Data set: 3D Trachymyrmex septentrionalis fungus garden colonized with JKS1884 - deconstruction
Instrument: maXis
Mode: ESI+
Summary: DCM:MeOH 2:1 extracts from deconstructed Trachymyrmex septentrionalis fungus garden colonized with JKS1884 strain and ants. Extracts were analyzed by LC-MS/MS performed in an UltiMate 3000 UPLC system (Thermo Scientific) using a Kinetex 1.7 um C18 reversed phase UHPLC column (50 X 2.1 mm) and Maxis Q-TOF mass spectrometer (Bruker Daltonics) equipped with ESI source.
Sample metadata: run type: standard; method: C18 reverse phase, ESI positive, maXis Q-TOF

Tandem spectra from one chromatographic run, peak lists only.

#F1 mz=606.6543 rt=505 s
m/e|I
606.6544|999
323.3318|54
296.3342|46
267.2667|46
604.6742|42
352.3939|30
356.3801|27
326.3800|26
353.4000|25
590.6545|25
284.3336|24
157.0904|22
275.1910|22
340.3934|22
301.3306|19
335.1522|19
209.0737|19
325.2184|18

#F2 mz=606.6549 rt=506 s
m/e|I
606.6573|999
604.6553|69
267.2687|67
296.3338|63
298.3071|40
159.1182|36
590.6594|35
352.3995|29
340.3910|29
324.3188|28
323.3315|26
97.0655|24
452.8880|22
179.1044|21
469.3979|21
387.0841|19
284.3312|19
140.9044|18

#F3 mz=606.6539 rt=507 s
m/e|I
606.6543|999
323.3294|82
267.2628|61
324.3329|56
296.3324|50
604.6638|48
352.3901|41
353.3925|36
341.3960|33
284.3289|32
590.6574|31
256.3055|25
297.3324|23
437.2070|21
124.1194|20
604.5879|20
285.3339|20
298.3319|20

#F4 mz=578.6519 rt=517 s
m/e|I
578.6563|999
576.6422|113
268.3014|85
296.3285|67
323.3255|47
239.2331|41
563.6371|35
328.3533|34
109.1001|29
326.3426|25
562.6144|25
267.2690|24
423.2934|24
299.2002|24
421.1967|24
181.1560|23
215.0185|23
114.1375|23

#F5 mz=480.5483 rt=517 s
m/e|I
480.5464|999
328.3514|99
184.8905|58
284.3276|48
356.3922|48
310.3493|35
226.2407|33
329.3593|33
369.7957|32
351.8205|32
322.8324|31
371.7854|27

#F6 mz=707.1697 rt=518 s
m/e|I
707.1727|999
357.0729|118
223.0620|71
225.0598|70
184.0724|69
300.0625|67
359.0274|65
355.0688|65
287.0059|64
299.0654|60
356.0677|59
167.0605|51
373.1086|51
303.0261|48
301.0636|47
360.0271|42
338.3759|39
285.8137|36

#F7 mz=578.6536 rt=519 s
m/e|I
295.2930|999
324.3654|961
576.6447|746
296.3259|741
267.2683|722
284.3403|652
340.3892|568
326.3683|521
312.3572|469
135.1196|422
239.2326|380
95.0867|375
575.4253|371
575.5074|371
268.3029|361
562.6262|361
270.3106|328
341.3862|324

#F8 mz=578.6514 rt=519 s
m/e|I
578.6580|999
576.6390|188
326.3788|79
296.3335|73
239.2371|71
324.3600|70
270.3103|67
295.3019|62
268.3034|61
300.3232|52
284.3333|49
223.1493|48
312.3592|33
272.9851|33
282.2823|32
173.1269|32
199.1134|30
268.2338|30

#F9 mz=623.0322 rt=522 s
m/e|I
540.0056|999
623.0311|799
477.9888|363
558.0146|284
475.9929|267
620.7059|260
393.9698|219
455.9866|193
413.9748|169
415.9712|160
331.9532|136
541.0082|115
351.9592|89
289.9423|77
457.9807|62
329.9583|54
291.9413|47
373.9631|46

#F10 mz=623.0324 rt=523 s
m/e|I
540.0062|999
623.0325|838
477.9879|349
558.0170|299
620.7063|256
475.9927|256
393.9700|222
455.9862|214
415.9720|141
413.9753|140
331.9532|121
351.9600|100
541.0083|96
289.9425|85
457.9835|73
329.9586|52
287.9473|49
353.9539|48

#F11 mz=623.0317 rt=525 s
m/e|I
540.0051|999
623.0317|978
477.9879|393
558.0161|344
620.7050|267
475.9909|217
455.9868|207
393.9694|189
413.9764|157
415.9716|145
541.0082|136
331.9541|98
351.9575|80
289.9405|66
457.9812|63
125.9929|51
373.9635|50
559.0229|47

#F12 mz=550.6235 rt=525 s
m/e|I
550.6249|999
296.3314|560
267.2699|171
300.3249|90
268.2748|83
548.6083|79
284.3313|74
356.3924|69
297.3458|68
534.5852|65
295.2963|52
242.2823|43
424.1374|39
270.3225|39
207.0351|31
272.2897|27
495.0083|27
298.3555|26

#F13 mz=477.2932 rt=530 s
m/e|I
253.0422|999
309.1047|619
365.1643|127
310.1099|123
271.0500|90
254.0434|89
147.1191|81
366.1745|64
177.0120|60
327.1107|58
255.0520|31
272.0522|24
173.0113|21
294.0667|19
148.1243|17
307.0683|16
356.0275|16
161.1328|15

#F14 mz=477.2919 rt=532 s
m/e|I
253.0426|999
309.1038|425
365.1571|126
254.0497|112
327.1122|91
271.0540|76
148.1229|73
147.1195|71
310.1117|67
161.1330|48
366.1641|47
350.1341|34
243.9794|33
192.9101|27
186.8878|27
195.0223|26
127.0347|26
366.8210|25

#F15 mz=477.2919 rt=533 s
m/e|I
253.0430|999
309.1010|686
365.1649|97
254.0384|95
475.4202|93
271.0486|90
310.1095|63
216.9280|57
356.3804|56
147.1185|52
140.0728|49
317.2348|49
155.0201|48
366.1775|48

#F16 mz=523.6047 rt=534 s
m/e|I
523.5989|999
521.5850|205
268.2982|145
296.3350|138
270.3154|122
297.3264|112
439.8395|103
506.5587|89
271.3181|87
269.3017|71
329.2259|60
282.3120|51
328.3545|50
187.1479|48
520.5730|48
125.1348|48
190.9116|45
217.0878|42

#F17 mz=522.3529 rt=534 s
m/e|I
520.5820|999
268.3006|931
270.3142|494
296.3367|374
284.3358|235
282.3171|214
254.2847|151
481.3072|149
520.3209|140
188.9108|138
297.3394|136
285.3348|134
198.2191|132
313.3855|119
190.9006|116
285.8654|116
356.3995|116
300.3260|114

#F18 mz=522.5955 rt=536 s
m/e|I
522.5945|999
270.3149|107
268.2994|75
520.5775|57
296.3264|56
300.3204|31
271.3210|28
282.3146|24
284.3271|21
310.3457|20
128.1415|19
142.1210|18
439.8580|18
297.3352|18
269.3058|18
507.5695|17
371.4027|17
140.1460|16

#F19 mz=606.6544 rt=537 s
m/e|I
606.6530|999
323.3338|77
267.2693|76
604.6691|68
352.3896|60
268.2694|38
284.3297|32
296.3384|31
340.3955|29
300.3268|23
353.4003|23
123.1197|22
326.3669|20
268.1800|18
590.6050|18
507.4013|16
590.6755|16
253.0859|16

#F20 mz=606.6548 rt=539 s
m/e|I
606.6571|999
323.3284|89
267.2685|65
604.6700|45
353.3891|41
352.3900|32
590.6617|32
340.4055|20
603.4667|20
284.3320|19
296.3270|18
296.3459|18
176.1459|16
203.0276|16
354.3701|16
350.3910|15
269.1389|15
300.3297|15

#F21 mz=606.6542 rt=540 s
m/e|I
606.6549|999
604.6356|73
323.3274|68
352.3921|66
604.6765|46
267.2662|41
284.3268|41
296.3270|37
324.3338|37
437.1991|26
270.3099|25
590.6607|23
340.3938|22
353.4051|20
326.3697|19
408.4564|18
298.3156|18
508.3907|16

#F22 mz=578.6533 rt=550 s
m/e|I
578.6547|999
300.3257|155
576.6476|131
267.2664|90
270.3159|90
296.3242|54
340.3876|48
326.3801|43
352.3933|41
562.6333|39
295.3074|38
310.3253|38
326.3451|35
324.3681|34
325.3644|33
562.5901|33
282.3191|29
352.3570|27

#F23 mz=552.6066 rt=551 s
m/e|I
550.6285|999
552.6135|823
296.3308|745
267.2662|348
356.3868|238
297.3318|183
268.2725|132
300.3258|115
357.3890|102
534.6036|69
284.3273|67
338.3731|62
535.5984|57
298.3432|53
270.3168|42
240.2743|40
119.0977|34
549.5837|33

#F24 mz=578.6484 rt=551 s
m/e|I
578.6547|999
576.6388|128
300.3256|107
326.3737|101
324.3580|89
270.3148|66
295.3013|55
267.2653|50
352.3997|48
298.3495|48
296.3173|39
301.3240|35
310.3069|32
239.2320|26
562.5974|25
575.3982|24
282.2686|22
258.9891|21

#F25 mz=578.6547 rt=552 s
m/e|I
578.6534|999
576.6423|110
300.3250|98
326.3732|73
270.3164|70
282.3148|60
324.3672|55
352.3953|45
296.2664|36
323.3174|33
312.3684|33
297.3436|32
296.3250|32
268.3054|29
282.2818|29
267.2705|28
240.2330|27
328.3666|27

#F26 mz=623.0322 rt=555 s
m/e|I
540.0062|999
623.0342|833
620.7071|542
477.9897|442
558.0178|322
455.9861|243
475.9958|228
393.9700|214
413.9796|150
415.9745|139
331.9528|128
541.0098|126
351.9579|97
289.9440|93
457.9839|78
247.9321|58
329.9594|57
287.9466|56

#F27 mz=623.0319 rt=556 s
m/e|I
540.0070|999
623.0335|778
620.7053|563
477.9897|463
558.0162|297
393.9701|259
475.9933|255
415.9726|214
455.9903|207
413.9781|167
331.9543|135
541.0080|116
353.9567|85
289.9424|75
457.9868|69
291.9394|67
351.9592|66
329.9585|60

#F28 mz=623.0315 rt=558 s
m/e|I
540.0059|999
623.0316|886
620.7050|602
477.9890|412
558.0151|349
393.9681|239
475.9929|222
413.9734|220
455.9861|211
415.9698|138
541.0088|121
331.9520|119
351.9583|90
289.9400|75
478.9784|75
353.9564|72
269.9364|70
457.9788|64

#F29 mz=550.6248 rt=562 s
m/e|I
550.6254|999
296.3291|486
267.2693|258
284.3298|142
356.3849|140
548.6093|104
300.3275|79
534.5945|75
268.2669|65
297.3316|54
111.1199|43
324.3633|39
282.3119|38
532.5828|36
239.2265|34
338.3738|29
207.2213|26
268.3051|26

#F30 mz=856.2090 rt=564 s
m/e|I
856.2074|999
360.0384|157
359.0248|153
357.0615|152
355.0684|121
356.0722|116
299.0587|76
287.0074|74
374.1003|68
225.0661|60
300.0616|60
301.0593|59
361.0401|54
769.5160|54
223.0694|50
285.0199|47
222.1103|43
359.0618|43
